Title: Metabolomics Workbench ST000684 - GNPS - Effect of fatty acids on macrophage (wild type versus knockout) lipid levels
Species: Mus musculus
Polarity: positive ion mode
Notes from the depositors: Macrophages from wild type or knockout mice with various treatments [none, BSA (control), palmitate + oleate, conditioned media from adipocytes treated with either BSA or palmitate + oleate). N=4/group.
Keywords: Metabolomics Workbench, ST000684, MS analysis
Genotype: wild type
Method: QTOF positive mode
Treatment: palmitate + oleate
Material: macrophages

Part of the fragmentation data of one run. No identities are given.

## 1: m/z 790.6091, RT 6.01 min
732.5556 = 1.000
605.5425 = 0.147
184.0726 = 0.147
649.5206 = 0.105
604.5402 = 0.028
603.5376 = 0.020
369.3509 = 0.019
733.5589 = 0.013

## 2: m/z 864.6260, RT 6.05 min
806.5708 = 1.000
864.6243 = 0.239
184.0729 = 0.105
540.5360 = 0.050
522.5240 = 0.024
807.5713 = 0.017
679.5600 = 0.016

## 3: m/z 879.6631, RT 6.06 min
603.5356 = 1.000
821.6207 = 0.740
184.0737 = 0.268
806.5776 = 0.215
822.6256 = 0.132
806.5479 = 0.093
783.5719 = 0.082
602.5196 = 0.079
604.5198 = 0.072
652.5446 = 0.069
820.4622 = 0.057
555.6030 = 0.052
792.5806 = 0.048
748.5961 = 0.047
819.4415 = 0.044
855.5738 = 0.039
819.4960 = 0.038
862.5523 = 0.036
807.5961 = 0.033
807.5499 = 0.031
555.5812 = 0.031
863.5568 = 0.029
651.5405 = 0.028
627.5554 = 0.028
623.5258 = 0.028
537.5928 = 0.027
863.5966 = 0.026
862.5920 = 0.026
862.6749 = 0.026
862.7205 = 0.026
819.5829 = 0.025
732.5488 = 0.024
654.5377 = 0.023
601.5147 = 0.022
538.5733 = 0.021
537.6205 = 0.021

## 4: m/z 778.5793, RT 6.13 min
778.5778 = 1.000
758.5714 = 0.998
593.5734 = 0.610
184.0733 = 0.320
720.5570 = 0.167
637.5436 = 0.049
637.5152 = 0.043
579.5284 = 0.039
342.3128 = 0.038
339.2917 = 0.033
341.3064 = 0.025
623.5188 = 0.024
340.2991 = 0.021
603.5435 = 0.018
591.5488 = 0.018
606.5511 = 0.017
759.5653 = 0.013
591.6890 = 0.012

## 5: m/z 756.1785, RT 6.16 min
184.0735 = 1.000
615.5508 = 0.259
185.0781 = 0.186
732.5511 = 0.079
720.5566 = 0.050
615.5779 = 0.044
186.0798 = 0.040
735.6249 = 0.034
597.4889 = 0.033

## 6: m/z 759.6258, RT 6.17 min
184.0730 = 1.000
185.0756 = 0.374
757.1510 = 0.150
125.0004 = 0.098
184.9615 = 0.045
86.0979 = 0.040
497.3444 = 0.032
576.5068 = 0.026
496.3418 = 0.021
166.0628 = 0.019

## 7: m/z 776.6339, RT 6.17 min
776.6289 = 1.000
591.5345 = 0.374
184.0733 = 0.128
577.5193 = 0.074
185.0761 = 0.053
186.0786 = 0.028
635.5376 = 0.010
759.5684 = 0.008
339.2852 = 0.008
592.5337 = 0.007

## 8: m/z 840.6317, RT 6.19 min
782.5714 = 1.000
655.5568 = 0.986
654.5525 = 0.171
184.0732 = 0.130
653.5505 = 0.109
699.5360 = 0.098
783.5696 = 0.014

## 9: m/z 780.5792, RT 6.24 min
780.5855 = 1.000
639.5576 = 0.478
184.0733 = 0.149
591.5326 = 0.058
721.4771 = 0.018
597.4866 = 0.014
759.5792 = 0.008
758.5615 = 0.007
763.5495 = 0.006
640.5640 = 0.005

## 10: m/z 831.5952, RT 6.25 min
648.5025 = 1.000
772.5008 = 0.969
184.0735 = 0.177
647.5035 = 0.132
771.4955 = 0.083
646.6065 = 0.066
626.5253 = 0.057
466.2721 = 0.039
828.9208 = 0.036

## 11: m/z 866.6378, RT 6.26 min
808.5878 = 1.000
866.6325 = 0.651
184.0738 = 0.153
809.5887 = 0.014

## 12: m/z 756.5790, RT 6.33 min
615.5573 = 1.000
756.5796 = 0.657
329.3285 = 0.117
184.0730 = 0.055
203.1779 = 0.012
330.2806 = 0.011

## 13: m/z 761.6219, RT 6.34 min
184.0723 = 1.000
577.5181 = 0.483
386.2764 = 0.097
185.0759 = 0.088
576.5071 = 0.084
385.2744 = 0.070
620.5145 = 0.061
599.5084 = 0.060
625.5153 = 0.054
186.0769 = 0.052
376.2630 = 0.045
740.5186 = 0.042
621.4757 = 0.037
759.1944 = 0.027
377.2607 = 0.027

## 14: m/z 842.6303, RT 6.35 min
842.6270 = 1.000
784.5858 = 0.358
184.0727 = 0.170
785.5884 = 0.008
839.9381 = 0.007

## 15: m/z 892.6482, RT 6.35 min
892.6476 = 1.000
834.6047 = 0.896
184.0725 = 0.162
835.6101 = 0.019
615.5660 = 0.013
792.5934 = 0.012

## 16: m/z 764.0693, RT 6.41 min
579.5359 = 1.000
623.5048 = 0.172
184.0730 = 0.050
578.5276 = 0.034
327.2901 = 0.011

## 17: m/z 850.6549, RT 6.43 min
850.6503 = 1.000
626.5235 = 0.174
184.0741 = 0.120
651.5364 = 0.112
735.5694 = 0.107
709.5814 = 0.051
625.5259 = 0.039
792.5952 = 0.035
750.6327 = 0.034
734.5751 = 0.025
665.5573 = 0.024
792.5634 = 0.022
339.2932 = 0.012
749.5573 = 0.010
790.5027 = 0.009
749.6135 = 0.009
551.5072 = 0.009
577.5203 = 0.008
652.5424 = 0.007
655.5721 = 0.007
340.2927 = 0.006

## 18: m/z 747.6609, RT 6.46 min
385.2740 = 1.000
364.2610 = 0.469
184.0727 = 0.392
607.5093 = 0.261
508.2820 = 0.058
730.5146 = 0.049
279.2687 = 0.040
266.2839 = 0.039
185.0757 = 0.025
438.2943 = 0.016
186.0767 = 0.012
354.2827 = 0.011
585.5636 = 0.011
604.5352 = 0.010
746.1339 = 0.010

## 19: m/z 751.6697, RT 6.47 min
184.0730 = 1.000
185.0761 = 0.448
387.2806 = 0.057
749.2218 = 0.052
386.2781 = 0.049
124.9998 = 0.041
579.5351 = 0.034
610.5203 = 0.033
388.2840 = 0.032
365.2659 = 0.023
186.0775 = 0.021
385.2733 = 0.021
366.2668 = 0.020
735.5776 = 0.019

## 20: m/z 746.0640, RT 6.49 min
184.0733 = 1.000
185.0766 = 0.216
735.5735 = 0.116
734.5714 = 0.111
186.0779 = 0.067
605.5389 = 0.031
746.0644 = 0.030
603.5306 = 0.029
584.5607 = 0.025
604.5283 = 0.023
697.4805 = 0.022
124.9999 = 0.022
736.5796 = 0.021
698.4797 = 0.016
744.2164 = 0.015
573.4791 = 0.011

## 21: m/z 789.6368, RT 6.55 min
605.5497 = 1.000
604.5372 = 0.550
184.0721 = 0.061
648.5047 = 0.021
603.5360 = 0.016
603.5121 = 0.012
776.6762 = 0.012
185.0763 = 0.011
776.6464 = 0.010

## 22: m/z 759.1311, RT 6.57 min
184.0738 = 1.000
618.5782 = 0.820
185.0758 = 0.129
617.5870 = 0.098
617.5524 = 0.083
734.5546 = 0.062
756.5526 = 0.052
329.3229 = 0.051
504.3375 = 0.048
605.5311 = 0.029

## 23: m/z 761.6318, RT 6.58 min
184.0724 = 1.000
185.0745 = 0.415
759.1624 = 0.256
124.9996 = 0.107
184.8566 = 0.077
184.9621 = 0.061
86.0974 = 0.046
497.3446 = 0.043
578.5235 = 0.033
496.3407 = 0.030
523.3594 = 0.025

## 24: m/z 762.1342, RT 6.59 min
184.0730 = 1.000
185.0757 = 0.437
186.0775 = 0.212
125.0001 = 0.075
760.1624 = 0.075
86.0976 = 0.035
577.5173 = 0.019
497.3459 = 0.017
759.1617 = 0.016

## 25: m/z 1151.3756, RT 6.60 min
782.5723 = 1.000
760.5881 = 0.896
761.5967 = 0.317
783.5740 = 0.279
1151.3719 = 0.181
723.4933 = 0.086
184.0732 = 0.083
599.5015 = 0.042
724.4979 = 0.035
774.6420 = 0.017

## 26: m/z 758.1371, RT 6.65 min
184.0723 = 1.000
617.5716 = 0.910
185.0742 = 0.061
329.3285 = 0.058
616.5320 = 0.053
615.5262 = 0.034

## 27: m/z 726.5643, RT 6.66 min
362.2786 = 1.000
585.5192 = 0.856
363.2819 = 0.731
365.2657 = 0.612
361.2755 = 0.569
364.2623 = 0.457
366.2682 = 0.351
708.5252 = 0.114
486.2881 = 0.102
584.5114 = 0.096
485.2859 = 0.095
583.5095 = 0.060
203.1794 = 0.052
267.2890 = 0.046
280.2726 = 0.045
266.2847 = 0.042
270.2294 = 0.039
279.2686 = 0.038
204.1830 = 0.037
724.2150 = 0.033
484.2833 = 0.031
269.2262 = 0.030
439.2996 = 0.028
440.3069 = 0.023
119.0857 = 0.021
281.2751 = 0.021
271.2350 = 0.020
268.2909 = 0.019
133.1013 = 0.018
331.2826 = 0.018
171.1166 = 0.017
121.1007 = 0.017
131.0858 = 0.014
129.0553 = 0.013
438.2998 = 0.013
330.2796 = 0.012

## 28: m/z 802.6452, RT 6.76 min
802.6533 = 1.000
578.5224 = 0.262
184.0732 = 0.152
577.5193 = 0.055
661.5690 = 0.016
701.5275 = 0.015
603.5386 = 0.012
617.5575 = 0.008
225.1006 = 0.008
386.2787 = 0.008
387.2816 = 0.007
385.2766 = 0.006

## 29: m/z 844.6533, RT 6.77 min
786.6032 = 1.000
844.6528 = 0.241
184.0730 = 0.115
787.6067 = 0.034

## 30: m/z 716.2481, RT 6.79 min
575.4984 = 1.000
184.0732 = 0.155
681.5434 = 0.094
460.3641 = 0.090
577.5153 = 0.087
337.2729 = 0.073
601.5117 = 0.049
356.9710 = 0.030
329.3251 = 0.029
388.2618 = 0.024
339.2952 = 0.022
338.2743 = 0.022

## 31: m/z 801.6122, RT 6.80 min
577.5197 = 1.000
184.0714 = 0.094
700.5270 = 0.052
386.2759 = 0.047
225.0970 = 0.043
385.2722 = 0.040
416.2899 = 0.027
718.5833 = 0.023
417.2969 = 0.018
660.5573 = 0.013
661.5692 = 0.012
603.5485 = 0.012
578.5120 = 0.010

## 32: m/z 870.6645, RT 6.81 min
870.6614 = 1.000
812.6173 = 0.739
184.0719 = 0.164
787.6157 = 0.052
813.6040 = 0.014
603.5359 = 0.011
786.6014 = 0.010
787.5701 = 0.009
687.5775 = 0.007

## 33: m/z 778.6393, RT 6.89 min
637.5629 = 1.000
720.5920 = 0.835
414.3069 = 0.177
415.3103 = 0.169
184.0730 = 0.159
413.3065 = 0.099
365.2648 = 0.084
364.2595 = 0.078
362.2775 = 0.050
388.2930 = 0.041
387.2978 = 0.035
593.5829 = 0.035
417.2961 = 0.034
366.2668 = 0.033
389.2981 = 0.030
636.5416 = 0.025
416.2923 = 0.022
760.5490 = 0.021
361.2775 = 0.020
265.2543 = 0.020
185.0759 = 0.019
635.5303 = 0.019
418.2952 = 0.018
363.2827 = 0.017
391.2766 = 0.017
721.6087 = 0.017
390.2760 = 0.016
776.0837 = 0.016
769.5572 = 0.015
638.5852 = 0.015

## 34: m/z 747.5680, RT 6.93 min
184.0728 = 1.000
185.0753 = 0.443
606.5455 = 0.319
745.2243 = 0.145
125.0002 = 0.084
604.5394 = 0.074
605.5405 = 0.064
86.0979 = 0.037
564.5419 = 0.026
184.9617 = 0.025
509.3824 = 0.022
483.3623 = 0.021

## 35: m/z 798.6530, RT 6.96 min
184.0736 = 1.000
657.5638 = 0.531
185.0764 = 0.202
655.5582 = 0.172
656.5611 = 0.115
780.6500 = 0.038
186.0795 = 0.029
609.5754 = 0.025

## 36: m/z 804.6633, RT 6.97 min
746.6063 = 1.000
804.6522 = 0.156
184.0735 = 0.134
747.6097 = 0.022
663.5838 = 0.018
605.5483 = 0.017
619.5647 = 0.016

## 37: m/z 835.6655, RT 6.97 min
835.6616 = 1.000
184.0732 = 0.191
651.5394 = 0.032
748.6116 = 0.027
776.5247 = 0.019
494.3054 = 0.016
652.5364 = 0.015
185.0768 = 0.012
748.6456 = 0.009
468.2901 = 0.008
650.5601 = 0.007
747.6047 = 0.006
650.5118 = 0.005

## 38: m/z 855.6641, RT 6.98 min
797.6268 = 1.000
768.5553 = 0.503
184.0729 = 0.495
627.5347 = 0.494
656.5656 = 0.240
772.6256 = 0.197
714.6099 = 0.144
185.0753 = 0.079
670.6005 = 0.053
796.6075 = 0.046
341.3017 = 0.033
796.6449 = 0.027

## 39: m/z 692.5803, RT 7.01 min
692.5804 = 1.000
577.5197 = 0.378
329.3274 = 0.292
364.2619 = 0.138
551.5114 = 0.113
551.5626 = 0.095
313.2744 = 0.091
380.3199 = 0.042
266.2815 = 0.018
328.3261 = 0.018
414.2678 = 0.017
674.5625 = 0.016
279.2700 = 0.015
184.0749 = 0.015
675.5094 = 0.014
413.2564 = 0.008
282.3388 = 0.007
438.2914 = 0.007
273.3056 = 0.007
657.5524 = 0.007
581.2109 = 0.007
255.2873 = 0.006
452.3461 = 0.006
239.2328 = 0.006
265.2500 = 0.005
298.3352 = 0.005

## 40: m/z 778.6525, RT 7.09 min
389.3060 = 1.000
637.5531 = 0.753
386.2784 = 0.694
390.2782 = 0.511
387.2812 = 0.486
385.2747 = 0.368
393.2970 = 0.353
392.2932 = 0.241
415.3216 = 0.228
184.0735 = 0.215
394.2997 = 0.194
760.5569 = 0.119
512.3129 = 0.085
364.2614 = 0.084
509.2845 = 0.044
636.5420 = 0.043
510.2902 = 0.042
776.0849 = 0.031
635.5397 = 0.031
295.3195 = 0.029
308.3052 = 0.028
307.3007 = 0.025
292.3004 = 0.024
294.3149 = 0.021
464.3138 = 0.021
363.2898 = 0.018
508.2805 = 0.017
305.2851 = 0.017
416.2946 = 0.014
131.0861 = 0.013
538.3312 = 0.013
638.5625 = 0.012
